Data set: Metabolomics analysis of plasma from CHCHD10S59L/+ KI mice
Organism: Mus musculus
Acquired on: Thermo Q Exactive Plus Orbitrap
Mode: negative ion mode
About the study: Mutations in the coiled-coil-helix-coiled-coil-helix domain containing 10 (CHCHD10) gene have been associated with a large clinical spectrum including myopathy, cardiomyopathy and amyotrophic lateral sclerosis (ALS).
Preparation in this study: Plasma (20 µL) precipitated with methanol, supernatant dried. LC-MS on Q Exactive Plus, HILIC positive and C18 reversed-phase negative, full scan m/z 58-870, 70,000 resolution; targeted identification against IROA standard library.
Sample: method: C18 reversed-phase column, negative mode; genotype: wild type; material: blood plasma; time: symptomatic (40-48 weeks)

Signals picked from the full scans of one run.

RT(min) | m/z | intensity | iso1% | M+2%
0.38 | 134.894 | 1.3e6 | - | -
0.49 | 99.925 | 2.1e6 | - | -
0.51 | 118.926 | 1.3e6 | - | -
0.57 | 116.927 | 4.4e7 | - | -
0.57 | 235.926 | 1.1e7 | 4 | 2
0.57 | 117.927 | 5.1e6 | 9 | -
0.57 | 261.851 | 3.9e6 | - | -
0.57 | 144.922 | 2.5e6 | - | -
0.58 | 114.933 | 2.3e6 | - | -
0.59 | 207.931 | 8.1e6 | - | -
0.59 | 118.926 | 1.4e6 | - | -
0.60 | 352.854 | 3.6e6 | - | -
0.64 | 246.887 | 2.8e6 | - | -
0.64 | 365.884 | 2.2e6 | 9 | -
0.65 | 291.884 | 2.2e6 | - | -
0.65 | 275.906 | 2.1e6 | 15 | 15
0.65 | 130.983 | 2.0e6 | 14 | -
0.65 | 405.865 | 1.7e6 | 18 | 13
0.65 | 421.842 | 1.6e6 | 7 | -
0.65 | 548.853 | 1.6e6 | 19 | 19
0.65 | 564.831 | 1.2e6 | 11 | 15
0.66 | 288.937 | 1.8e7 | 13 | 14
0.66 | 304.915 | 1.4e7 | 6 | 4
0.66 | 272.960 | 6.6e6 | 25 | 27
0.66 | 418.895 | 5.3e6 | 19 | 13
0.66 | 146.960 | 4.0e6 | 2 | -
0.66 | 434.872 | 3.6e6 | 8 | 8
0.66 | 402.917 | 3.0e6 | 32 | 24
0.66 | 174.955 | 3.8e7 | 4 | 1
0.66 | 159.978 | 1.5e6 | 14 | 6
0.66 | 225.897 | 1.3e6 | - | -
0.67 | 158.978 | 1.2e7 | 2 | 14
0.67 | 372.902 | 3.0e6 | 6 | -
0.67 | 486.883 | 1.6e6 | 18 | 16
0.67 | 502.860 | 1.3e6 | 8 | -
0.67 | 115.920 | 2.0e7 | 13 | 3
0.67 | 132.922 | 3.1e6 | - | -
0.67 | 440.889 | 2.8e6 | 7 | -
0.67 | 356.924 | 2.8e6 | 14 | 16
0.67 | 424.912 | 2.0e6 | 18 | 15
0.68 | 242.944 | 8.9e6 | 5 | 2
0.68 | 508.877 | 1.8e6 | - | -
0.68 | 576.864 | 1.5e6 | 15 | -
0.68 | 492.899 | 1.3e6 | 19 | 15
0.68 | 226.966 | 7.5e6 | 11 | 13
0.68 | 362.941 | 6.9e6 | 18 | 13
0.68 | 294.954 | 5.5e6 | 13 | 13
0.68 | 310.932 | 5.4e6 | 6 | 3
0.68 | 446.906 | 3.6e6 | 8 | 4
0.68 | 430.929 | 1.6e6 | 16 | 11
0.68 | 378.918 | 6.8e6 | 6 | 5
0.68 | 514.893 | 3.1e6 | 10 | 4
0.68 | 582.881 | 2.4e6 | 12 | 7
0.68 | 650.868 | 1.4e6 | 14 | 9
0.69 | 530.868 | 2.1e6 | 11 | 11
0.69 | 394.893 | 1.9e6 | - | -
0.69 | 462.880 | 1.6e6 | - | -
0.69 | 666.843 | 1.6e6 | - | -
0.69 | 734.830 | 1.2e6 | 14 | -
0.69 | 598.855 | 1.9e6 | 14 | 15
0.71 | 656.886 | 1.6e6 | - | -
0.72 | 808.835 | 1.5e6 | 19 | 13
0.76 | 588.898 | 3.9e6 | - | -
0.76 | 740.848 | 2.8e6 | - | -
0.77 | 112.984 | 1.6e8 | 2 | 1
0.77 | 248.961 | 7.1e7 | 5 | 2
0.77 | 316.948 | 4.8e7 | 6 | 2
0.77 | 180.972 | 3.2e7 | 4 | 1
0.77 | 468.897 | 2.4e7 | 8 | 7
0.77 | 384.936 | 2.1e7 | 7 | 2
0.77 | 484.871 | 1.8e7 | 9 | 15
0.77 | 452.923 | 1.4e7 | 9 | 3
0.77 | 520.911 | 7.2e6 | 9 | 4
0.77 | 756.822 | 5.7e6 | 20 | 16
0.77 | 788.770 | 2.9e6 | 20 | 33
0.77 | 840.783 | 2.9e6 | 35 | 26
0.77 | 856.757 | 1.9e6 | 35 | 30
0.77 | 516.819 | 1.5e6 | - | -
0.77 | 798.802 | 1.5e6 | 62 | -
0.77 | 738.802 | 1.2e6 | 46 | -
0.77 | 332.922 | 3.1e7 | 6 | 7
0.77 | 264.935 | 2.4e7 | 5 | 8
0.77 | 400.910 | 2.4e7 | 7 | 6
0.77 | 536.885 | 1.8e7 | 8 | 8
0.77 | 552.859 | 1.6e7 | 10 | 15
0.77 | 620.846 | 1.3e7 | 10 | 17
0.77 | 416.884 | 1.3e7 | 7 | 15
0.77 | 128.958 | 1.2e7 | 2 | 8
0.77 | 604.873 | 1.1e7 | 11 | 9
0.77 | 348.896 | 1.1e7 | 6 | 16
0.77 | 636.820 | 7.8e6 | 13 | 24
0.77 | 688.834 | 7.7e6 | 13 | 17
0.77 | 704.808 | 6.7e6 | 14 | 20
0.77 | 500.845 | 6.6e6 | 9 | 22
0.77 | 772.796 | 5.1e6 | 23 | 24
0.77 | 196.946 | 5.1e6 | 4 | 8
0.77 | 672.860 | 5.0e6 | - | -
0.77 | 280.909 | 4.1e6 | 7 | 16
0.77 | 432.858 | 3.7e6 | 8 | 22
0.77 | 824.809 | 3.1e6 | 20 | 18
0.77 | 652.794 | 3.0e6 | 12 | 32
0.77 | 584.807 | 2.6e6 | - | -
0.77 | 364.870 | 1.7e6 | 10 | -
0.77 | 764.808 | 1.3e6 | 49 | -
0.77 | 804.744 | 1.2e6 | 17 | 43
0.77 | 568.833 | 8.5e6 | 10 | 22
0.77 | 720.782 | 3.5e6 | 13 | 26
0.79 | 500.974 | 1.2e6 | 9 | -
0.80 | 213.049 | 8.6e6 | 8 | -
0.80 | 349.025 | 1.9e6 | 11 | -
0.80 | 281.037 | 1.7e6 | - | -
0.80 | 432.986 | 1.4e6 | 10 | -
0.80 | 417.012 | 1.3e6 | 9 | -
0.80 | 327.970 | 1.2e6 | - | -
0.81 | 186.038 | 2.4e6 | - | -
0.81 | 191.994 | 3.6e6 | 5 | 6
0.82 | 293.050 | 2.3e6 | 9 | -
0.83 | 198.049 | 2.7e6 | - | -
0.83 | 114.027 | 1.5e6 | 13 | -
0.83 | 370.089 | 1.3e6 | 14 | -
0.84 | 130.061 | 2.5e6 | 5 | -
0.84 | 95.013 | 1.4e6 | - | -
0.84 | 359.120 | 1.2e6 | 18 | -
0.84 | 179.055 | 2.4e8 | 6 | 1
0.84 | 225.061 | 1.1e8 | 8 | 2
0.84 | 89.023 | 7.1e7 | 3 | 1
0.84 | 119.034 | 3.8e7 | 5 | 1
0.84 | 161.045 | 3.5e7 | 8 | 1
0.84 | 71.012 | 2.4e7 | 3 | 1
0.84 | 101.023 | 2.2e7 | - | -
0.84 | 143.034 | 1.7e7 | 7 | 1
0.84 | 131.034 | 6.6e6 | 6 | -
0.84 | 302.101 | 6.5e6 | 11 | -
0.84 | 149.045 | 6.3e6 | 6 | -
0.84 | 87.007 | 5.5e6 | 3 | 3
0.84 | 59.012 | 5.1e6 | - | -
0.84 | 85.028 | 3.5e6 | - | -
0.84 | 310.126 | 3.1e6 | 13 | 9
0.84 | 181.071 | 2.8e6 | 6 | -
0.84 | 125.023 | 1.7e6 | 11 | -
0.84 | 207.051 | 1.7e6 | - | -
0.84 | 78.958 | 1.6e6 | - | -
0.84 | 104.034 | 1.3e6 | - | -
0.85 | 113.023 | 2.7e7 | - | -
0.85 | 298.115 | 4.5e6 | 13 | -
0.85 | 242.080 | 2.2e6 | 8 | -
0.85 | 131.082 | 1.8e6 | - | -
0.85 | 254.927 | 1.6e6 | - | -
0.85 | 261.023 | 1.2e6 | - | -
0.85 | 289.988 | 1.2e6 | - | -
0.85 | 145.061 | 1.8e7 | 6 | -
0.85 | 118.050 | 7.2e6 | 6 | -
0.85 | 325.126 | 5.1e6 | 12 | -
0.85 | 221.999 | 3.6e6 | 6 | -
0.85 | 164.038 | 2.3e6 | - | -
0.85 | 344.102 | 2.3e6 | 14 | -
0.85 | 269.088 | 1.6e6 | 14 | -
0.85 | 177.040 | 1.4e6 | - | -
0.85 | 232.944 | 1.2e6 | - | -
0.85 | 124.006 | 3.5e7 | 2 | 5
0.85 | 154.011 | 1.1e7 | 4 | -
0.85 | 157.061 | 4.8e6 | 7 | -
0.85 | 412.032 | 2.1e6 | 17 | -
0.85 | 237.974 | 1.4e6 | - | -
0.85 | 200.017 | 1.4e6 | - | -
0.86 | 337.126 | 7.0e6 | 16 | -
0.86 | 157.036 | 5.6e6 | 4 | -
0.86 | 117.927 | 3.8e6 | 10 | -
0.86 | 174.088 | 2.1e6 | - | -
0.86 | 304.071 | 1.8e6 | - | -
0.86 | 307.115 | 1.6e6 | - | -
0.86 | 365.006 | 1.5e6 | - | -
0.86 | 132.029 | 7.9e7 | 4 | 1
0.86 | 195.051 | 5.1e7 | 6 | 1
0.86 | 367.106 | 1.9e7 | 14 | 3
0.86 | 193.035 | 1.4e7 | 7 | -
0.86 | 164.956 | 8.9e6 | 2 | -
0.86 | 366.109 | 4.9e6 | - | -
0.86 | 88.039 | 4.3e6 | - | -
0.86 | 72.992 | 4.2e6 | - | -
0.86 | 273.972 | 2.4e6 | - | -
0.86 | 253.057 | 2.4e6 | 14 | -
0.86 | 146.045 | 2.3e6 | - | -
0.86 | 159.077 | 2.0e6 | - | -
0.86 | 75.007 | 1.3e6 | - | -
0.86 | 315.094 | 1.3e6 | - | -
0.86 | 180.930 | 1.2e6 | - | -
0.87 | 277.033 | 6.9e7 | 7 | 2
0.87 | 135.029 | 4.6e7 | 4 | 1
0.87 | 116.927 | 3.6e7 | - | -
0.87 | 165.040 | 1.2e7 | 5 | -
0.87 | 115.920 | 4.3e6 | - | -
0.87 | 251.989 | 4.0e6 | 9 | -
0.87 | 354.073 | 3.1e6 | - | -
0.87 | 264.041 | 2.7e6 | 9 | -
0.87 | 312.094 | 2.6e6 | 11 | -
0.87 | 284.916 | 2.4e6 | - | -
0.87 | 175.047 | 1.8e6 | - | -
0.87 | 114.933 | 1.7e6 | - | -
0.87 | 215.032 | 2.2e8 | 7 | 34
